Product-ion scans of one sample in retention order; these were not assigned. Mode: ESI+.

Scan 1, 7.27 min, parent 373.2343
mz 327.227 abund 999; mz 90.977 abund 642; mz 373.238 abund 244; mz 328.230 abund 232

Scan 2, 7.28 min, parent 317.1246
mz 317.120 abund 999; mz 80.948 abund 176; mz 82.946 abund 41; mz 90.978 abund 31; mz 112.088 abund 29
mz 301.185 abund 26; mz 271.176 abund 23; mz 157.981 abund 19; mz 273.827 abund 19; mz 163.100 abund 19

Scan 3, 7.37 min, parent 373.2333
mz 327.227 abund 999; mz 90.977 abund 787; mz 328.230 abund 257; mz 373.236 abund 233; mz 327.192 abund 62

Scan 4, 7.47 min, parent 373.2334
mz 327.227 abund 999; mz 90.977 abund 851; mz 373.237 abund 296; mz 328.232 abund 255; mz 327.193 abund 65

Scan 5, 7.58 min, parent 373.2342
mz 327.227 abund 999; mz 90.977 abund 794; mz 373.235 abund 305; mz 328.230 abund 271; mz 112.089 abund 40

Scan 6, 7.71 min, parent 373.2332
mz 327.227 abund 999; mz 90.977 abund 689; mz 328.230 abund 232; mz 373.238 abund 226; mz 327.192 abund 59
mz 80.949 abund 41

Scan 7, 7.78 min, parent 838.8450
mz 226.951 abund 999; mz 158.964 abund 415; mz 90.978 abund 331; mz 362.925 abund 229; mz 430.912 abund 179
mz 294.945 abund 109; mz 296.869 abund 74; mz 286.993 abund 70; mz 226.931 abund 55; mz 213.031 abund 43

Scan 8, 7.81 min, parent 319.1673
mz 319.167 abund 999; mz 274.854 abund 921; mz 272.855 abund 370; mz 256.843 abund 283; mz 234.860 abund 246
mz 254.844 abund 191; mz 244.860 abund 166; mz 216.849 abund 97; mz 273.860 abund 78; mz 246.860 abund 71
mz 184.891 abund 49; mz 226.852 abund 48; mz 198.856 abund 38

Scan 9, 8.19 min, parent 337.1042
mz 315.891 abund 999; mz 138.056 abund 188; mz 102.136 abund 185; mz 111.094 abund 183; mz 323.871 abund 178
mz 234.888 abund 171; mz 91.923 abund 165

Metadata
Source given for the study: environmental samples
Instrument: Q Exactive
Study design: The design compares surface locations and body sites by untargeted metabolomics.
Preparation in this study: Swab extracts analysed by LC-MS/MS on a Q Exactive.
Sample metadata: material: car surface swab; area: driver
Data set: MS Human habitat Group 3
